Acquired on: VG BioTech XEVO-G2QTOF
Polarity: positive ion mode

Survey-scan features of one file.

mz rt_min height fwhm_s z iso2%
301.214 6.63 1.9e2 2 - -
470.270 6.63 1.5e2 9 - -
472.283 6.64 6.1e2 3 - -
602.309 6.64 1.8e2 4 - -
486.289 6.64 1.6e2 4 - -
351.223 6.64 1.2e2 4 - -
112.017 6.66 4.5e2 24 - -
219.173 6.66 1.6e2 6 - -
488.296 6.66 1.6e2 3 - -
191.142 6.66 1.5e2 5 - -
173.131 6.66 1.2e2 3 - -
533.222 6.67 7.5e2 6 - -
287.239 6.67 4.6e2 11 - -
610.264 6.67 2.3e2 6 - -
218.195 6.67 1.4e2 4 - -
249.184 6.67 1.3e2 3 - -
223.172 6.67 1.3e2 7 - -
609.284 6.67 2.9e2 5 - -
505.293 6.67 2.4e2 3 - -
261.225 6.67 2.2e2 5 - -
365.148 6.67 1.9e2 5 - -
186.956 6.67 1.8e2 4 - -
90.506 6.67 1.3e2 16 - -
439.281 6.68 7.1e2 5 1 -
177.053 6.68 2.8e2 7 - -
293.206 6.68 2.3e2 6 - -
161.133 6.68 1.2e2 6 - -
288.242 6.68 1.9e2 5 - -
266.162 6.68 1.3e2 7 - -
533.343 6.68 1.3e2 5 - -
107.085 6.68 1.2e2 4 - -
303.232 6.69 2.3e2 5 - -
787.357 6.69 2.0e2 8 - -
305.243 6.69 1.9e2 8 - -
273.222 6.71 4.3e2 10 - -
691.260 6.71 2.3e2 5 - -
125.097 6.71 2.1e2 4 - -
509.264 6.71 1.6e2 4 - -
548.320 6.75 2.7e2 7 - -
184.988 6.75 1.8e2 6 - -
395.328 6.75 1.6e2 7 - -
81.070 6.75 1.2e2 8 - -
541.223 6.76 5.4e2 6 - -
127.038 6.76 3.5e2 8 - -
290.087 6.76 3.3e2 10 - -
486.249 6.76 1.5e2 8 - -
271.241 6.76 1.4e2 5 - -
203.179 6.77 6.9e2 9 - -
532.315 6.77 6.6e2 6 - -
231.050 6.77 6.5e2 5 - -
432.236 6.77 3.2e2 5 - -
1006.560 6.77 2.7e2 7 - -
186.957 6.77 1.7e2 6 - -
971.492 6.77 1.5e2 6 - -
251.183 6.81 2.6e2 5 - -
147.118 6.81 1.8e2 12 - -
153.129 6.81 1.5e2 8 - -
249.164 6.81 1.4e2 7 - -
169.978 6.81 1.3e2 10 - -
417.245 6.82 4.0e2 6 - -
295.205 6.82 3.5e2 6 - -
534.332 6.82 2.4e2 15 - -
506.309 6.83 2.4e2 14 - -
293.194 6.83 1.8e2 12 - -
530.314 6.85 6.0e2 11 - -
407.295 6.85 4.4e2 11 - -
255.209 6.85 4.1e2 9 - -
992.567 6.85 3.4e2 7 - -
311.201 6.85 2.5e2 6 - -
941.544 6.85 2.3e2 5 - -
228.197 6.87 5.2e2 9 - -
692.361 6.87 2.8e2 10 - -
634.329 6.87 2.4e2 7 - -
171.101 6.87 1.6e2 10 - -
151.076 6.87 1.2e2 9 - -
1019.588 6.89 7.8e2 6 - -
995.509 6.89 7.8e2 9 - -
266.632 6.89 6.7e2 7 - -
173.097 6.89 6.1e2 7 - -
284.605 6.89 5.5e2 7 - -
247.150 6.89 5.1e2 9 - -
957.540 6.89 4.0e2 8 - -
181.125 6.89 4.0e2 8 - -
530.303 6.89 4.0e2 15 - -
749.362 6.89 3.5e2 8 - -
996.496 6.89 3.3e2 14 - -
990.535 6.89 3.1e2 6 - -
518.308 6.89 2.8e2 9 1 -
1014.517 6.89 2.6e2 14 - -
514.224 6.89 2.6e2 9 - -
283.625 6.89 2.6e2 9 - -
397.226 6.89 1.9e2 8 - -
292.609 6.89 1.4e2 9 - -
565.212 6.89 1.4e2 11 - -
228.195 6.94 5.1e2 9 - -
281.153 6.94 4.9e2 8 - -
996.481 6.94 1.8e2 12 - -
181.116 6.94 1.3e2 9 - -
287.231 6.94 1.2e2 10 - -
416.235 6.96 3.3e2 11 - -
749.395 6.96 1.5e2 10 - -
526.242 6.98 2.0e2 8 - -
203.182 6.98 1.8e2 6 - -
182.984 6.98 1.2e2 10 - -
958.552 7.00 2.1e2 10 - -
269.225 7.00 1.4e2 5 - -
489.301 7.01 5.6e2 5 - -
399.238 7.01 1.6e2 5 - -
418.254 7.01 1.6e2 10 - -
365.142 7.02 2.1e2 6 - -
516.329 7.06 7.6e2 6 - -
533.216 7.06 3.3e2 6 - -
571.341 7.06 2.0e2 13 - -
405.283 7.06 1.3e2 13 - -
153.126 7.06 1.3e2 8 - -
509.237 7.06 5.0e2 6 - -
441.291 7.06 2.3e2 4 - -
608.280 7.06 2.2e2 4 - -
451.232 7.06 1.6e2 4 - -
443.312 7.07 3.1e2 4 - -
505.292 7.07 1.6e2 4 - -
529.267 7.07 4.6e2 4 - -
443.319 7.07 3.7e2 3 - -
158.002 7.07 1.2e2 2 - -
183.138 7.07 1.2e2 14 - -
525.227 7.08 3.9e2 4 - -
493.242 7.08 2.8e2 5 - -
567.218 7.08 2.5e2 4 - -
546.302 7.08 1.3e2 3 - -
595.256 7.08 1.2e2 10 - -
624.286 7.08 1.2e2 12 - -
110.020 7.08 2.8e2 6 - -
511.249 7.08 2.3e2 9 1 -
450.240 7.09 2.8e2 5 - -
288.152 7.09 1.7e2 4 - -
305.127 7.10 6.0e2 4 1 -
187.096 7.10 5.1e2 4 - -
139.988 7.10 3.4e2 10 - -
293.192 7.10 3.0e2 4 - -
249.156 7.10 1.7e2 5 - -
468.241 7.10 1.4e2 9 - -
1015.523 7.12 8.0e2 4 1 -
979.575 7.12 4.8e2 6 - -
469.252 7.12 4.7e2 6 - -
959.545 7.12 3.2e2 4 - -
532.338 7.12 3.0e2 5 - -
284.632 7.12 3.0e2 6 - -
941.548 7.12 2.9e2 4 - -
157.099 7.12 2.5e2 4 - -
1013.503 7.12 1.8e2 5 - -
979.525 7.12 1.5e2 7 - -
224.163 7.12 1.4e2 16 - -
589.345 7.12 1.2e2 9 - -
973.529 7.14 4.6e2 6 1 64
284.617 7.14 4.2e2 5 - -
155.087 7.14 2.7e2 4 - -
284.177 7.14 2.4e2 7 - -
534.362 7.14 2.4e2 7 - -
151.075 7.14 2.3e2 7 - -
535.354 7.14 2.2e2 7 - -
171.100 7.16 7.8e2 6 - -
130.967 7.16 1.8e2 11 - -
516.324 7.16 1.6e2 10 - -
251.202 7.16 1.4e2 8 - -
423.286 7.16 1.3e2 7 - -
301.179 7.19 7.4e2 4 - -
266.162 7.19 2.7e2 7 - -
465.225 7.19 1.3e2 9 - -
295.204 7.20 7.0e2 8 - -
467.236 7.20 3.1e2 6 - -
281.150 7.21 4.4e2 2 - -
253.218 7.21 1.6e2 7 - -
437.259 7.22 7.0e2 5 - -
515.316 7.22 5.5e2 9 - -
956.553 7.22 2.4e2 3 - -
957.531 7.22 1.3e2 4 - -
203.180 7.24 1.5e2 5 - -
156.992 7.24 1.3e2 10 - -
455.282 7.25 3.4e2 6 - -
606.338 7.25 1.8e2 4 - -
188.958 7.25 1.3e2 4 - -
296.206 7.25 1.3e2 12 - -
223.989 7.25 1.2e2 10 - -
513.266 7.25 1.2e2 5 - -
397.207 7.27 1.5e2 6 - -
169.084 7.28 4.3e2 7 - -
490.317 7.28 2.7e2 6 - -
405.276 7.28 1.5e2 10 - -
530.312 7.29 1.6e2 3 - -
525.221 7.29 2.1e2 3 - -
110.020 7.32 3.3e2 3 - -
488.286 7.33 1.8e2 3 - -
199.173 7.33 1.8e2 5 - -
509.232 7.33 1.6e2 6 - -
583.224 7.33 1.6e2 3 - -
283.168 7.33 5.2e2 5 - -
190.957 7.33 1.8e2 1 - -
113.017 7.33 1.3e2 8 - -
125.094 7.33 1.2e2 5 - -
499.233 7.34 5.5e2 4 - -
228.266 7.34 1.5e2 2 - -
488.308 7.34 1.2e2 4 - -
486.279 7.34 5.8e2 2 1 -
537.196 7.34 1.3e2 3 - -
532.317 7.35 2.4e2 7 - -
433.232 7.35 2.5e2 7 - -
91.503 7.35 1.5e2 8 - -
230.252 7.35 1.3e2 2 - -
500.249 7.36 1.7e2 3 - -
285.107 7.36 1.6e2 6 - -
90.506 7.37 2.7e2 4 - -
451.259 7.37 2.5e2 8 - -
314.131 7.37 1.9e2 4 - -
171.148 7.37 1.6e2 7 - -
467.246 7.37 1.6e2 4 - -
417.243 7.38 4.7e2 4 - -
941.551 7.38 4.6e2 3 - -
1015.532 7.38 4.5e2 4 - -
977.576 7.38 3.2e2 4 - -
534.340 7.39 7.2e2 4 - -
487.267 7.39 4.5e2 7 - -
285.608 7.39 2.9e2 2 - -
269.186 7.39 2.8e2 3 - -
528.248 7.39 2.8e2 5 - -
517.241 7.39 2.7e2 4 - -
504.286 7.39 2.7e2 4 - -
977.551 7.39 1.9e2 5 - -
267.640 7.39 1.9e2 5 - -
525.219 7.39 1.6e2 4 - -
518.238 7.39 1.4e2 5 - -
285.188 7.40 2.1e2 5 - -
130.967 7.40 1.6e2 8 - -
305.125 7.42 2.6e2 5 - -
190.957 7.42 1.7e2 6 - -
110.017 7.42 1.7e2 7 - -
223.096 7.42 1.5e2 5 - -
452.253 7.42 1.4e2 6 - -
509.229 7.43 7.7e2 5 - -
488.301 7.43 6.5e2 6 - -
959.567 7.43 2.4e2 4 - -
141.984 7.43 1.8e2 5 - -
535.243 7.43 1.8e2 4 - -
509.238 7.46 2.6e2 9 - -
624.275 7.46 1.5e2 10 - -
251.199 7.47 2.4e2 5 - -
455.281 7.47 2.0e2 5 - -
261.050 7.47 1.2e2 6 - -
517.336 7.48 2.8e2 6 - -
182.959 7.48 1.4e2 10 - -
111.520 7.48 3.2e2 4 - -
417.235 7.48 1.7e2 1 - -
110.020 7.49 3.4e2 2 - -
139.988 7.49 2.4e2 15 - -
425.132 7.49 1.7e2 2 - -
153.128 7.49 1.8e2 10 - -
156.991 7.49 1.8e2 2 - -
197.151 7.49 1.4e2 3 - -
195.989 7.49 1.2e2 2 - -
223.987 7.49 1.2e2 1 - -
171.992 7.50 1.5e2 1 - -
158.002 7.50 1.2e2 1 - -
110.017 7.50 2.8e2 2 - -
537.248 7.50 2.1e2 3 1 -
519.241 7.50 1.8e2 6 - -
455.275 7.50 1.6e2 2 - -
442.300 7.50 1.4e2 1 - -
112.519 7.50 1.4e2 5 - -
441.302 7.50 3.8e2 3 - -
184.987 7.51 2.3e2 2 - -
433.236 7.51 1.2e2 4 - -
293.203 7.51 1.2e2 2 - -
128.951 7.51 1.2e2 4 - -
153.128 7.51 2.8e2 4 - -
195.996 7.51 1.4e2 4 - -
163.041 7.52 1.6e2 2 - -
102.034 7.52 1.6e2 3 - -
325.179 7.52 1.4e2 3 - -
417.241 7.52 1.2e2 3 - -
471.277 7.52 2.9e2 2 - -
519.250 7.52 1.9e2 2 - -
532.335 7.52 1.9e2 2 - -
674.378 7.52 1.9e2 5 - -
186.982 7.52 1.8e2 3 - -
457.290 7.52 1.3e2 2 - -
488.292 7.52 1.9e2 3 - -
470.257 7.52 1.6e2 3 - -
504.289 7.52 1.6e2 2 - -
469.261 7.53 2.7e2 1 - -
423.298 7.53 2.3e2 3 - -
184.992 7.53 1.9e2 7 - -
405.278 7.53 1.9e2 4 - -
516.318 7.53 1.3e2 3 - -
453.268 7.54 4.3e2 1 - -
223.988 7.54 1.9e2 6 - -
149.929 7.54 1.2e2 7 - -
224.163 7.54 1.5e2 5 - -
306.620 7.54 1.4e2 4 - -
182.963 7.54 1.3e2 11 - -
624.292 7.54 1.2e2 5 - -
486.294 7.56 3.3e2 3 - -
507.215 7.56 1.4e2 4 - -
479.268 7.56 4.2e2 4 - -
533.322 7.56 2.7e2 6 - -
306.614 7.56 1.9e2 5 - -
553.241 7.57 5.4e2 3 - -
451.250 7.57 3.0e2 6 - -
514.329 7.57 2.0e2 5 - -
293.187 7.57 1.7e2 3 - -
184.984 7.57 3.1e2 2 - -
268.181 7.57 1.4e2 2 - -
307.119 7.57 1.4e2 3 - -
213.183 7.57 1.2e2 9 - -
478.262 7.58 2.4e2 4 - -
531.311 7.58 1.7e2 4 - -
190.955 7.58 1.4e2 4 - -
514.304 7.58 1.2e2 2 - -
532.318 7.59 6.9e2 6 - -
479.259 7.59 4.6e2 6 1 -
90.505 7.59 3.2e2 4 - -
186.980 7.59 2.6e2 6 - -
283.166 7.59 1.5e2 3 - -
251.203 7.59 1.5e2 6 - -
128.951 7.59 1.4e2 7 - -
552.245 7.59 1.4e2 3 - -
141.985 7.59 1.3e2 11 - -
130.048 7.59 1.2e2 5 - -
153.124 7.59 1.2e2 4 - -
717.380 7.60 3.0e2 4 - -
169.979 7.60 1.6e2 8 - -
156.991 7.60 1.3e2 5 - -
153.132 7.60 1.2e2 3 - -
209.062 7.62 3.4e2 5 - -
140.994 7.62 1.7e2 5 - -
441.305 7.62 1.5e2 6 - -
399.232 7.62 1.3e2 7 - -
112.519 7.63 2.0e2 3 - -
185.151 7.63 1.5e2 4 - -
502.319 7.63 1.4e2 6 - -
517.335 7.65 3.7e2 5 - -
169.090 7.65 3.6e2 2 - -
130.967 7.65 1.8e2 9 - -
608.292 7.65 1.3e2 9 - -
453.264 7.66 7.9e2 6 - -
454.273 7.66 1.8e2 11 - -
311.201 7.66 6.7e2 5 - -
293.196 7.66 2.5e2 6 - -
195.997 7.66 1.4e2 8 - -
169.086 7.67 5.3e2 3 - -
147.931 7.67 1.6e2 2 - -
153.128 7.67 1.5e2 3 - -
418.246 7.68 2.0e2 4 - -
186.956 7.68 1.6e2 8 - -
266.603 7.68 1.4e2 4 - -
469.262 7.69 7.2e2 5 - -
498.270 7.69 1.2e2 2 - -
470.256 7.70 2.5e2 2 - -
1003.834 7.70 1.9e2 2 - -
507.212 7.70 1.6e2 5 - -
224.162 7.70 1.5e2 3 - -
169.977 7.70 1.6e2 5 - -
504.296 7.70 1.4e2 4 - -
281.243 7.71 2.1e2 2 - -
511.199 7.72 3.3e2 3 - -
514.322 7.72 1.8e2 4 - -
142.120 7.72 1.4e2 4 - -
1003.815 7.72 1.4e2 3 - -
624.294 7.72 1.3e2 7 - -
267.174 7.72 7.3e2 7 - -
139.986 7.72 3.2e2 7 - -
91.502 7.72 2.3e2 2 - -
186.981 7.72 1.7e2 2 - -
185.156 7.72 1.6e2 4 - -
199.171 7.72 1.5e2 5 - -
268.174 7.72 1.3e2 5 - -
527.236 7.72 1.2e2 4 - -
111.520 7.73 2.7e2 3 - -
131.533 7.73 1.2e2 5 - -
149.132 7.73 1.2e2 1 - -
472.279 7.73 1.5e2 7 - -
182.962 7.73 1.5e2 3 - -
163.040 7.74 1.6e2 7 - -
583.224 7.74 1.3e2 3 - -
803.252 7.74 1.2e2 1 - -
295.227 7.74 1.9e2 4 - -
504.298 7.74 1.2e2 3 - -
251.198 7.77 1.7e2 4 - -
223.988 7.77 1.4e2 4 - -
89.506 7.77 1.4e2 6 - -
434.236 7.78 3.5e2 5 - -
415.228 7.78 3.2e2 3 - -
149.933 7.78 2.1e2 4 - -
453.262 7.78 5.8e2 6 - -
1003.322 7.78 2.3e2 6 - -
415.217 7.78 1.8e2 4 - -
190.959 7.78 1.6e2 6 - -
1003.576 7.78 1.6e2 4 - -
156.991 7.78 1.3e2 7 - -
158.960 7.79 4.1e2 9 - -
128.952 7.79 1.4e2 4 - -
213.189 7.80 2.3e2 4 - -
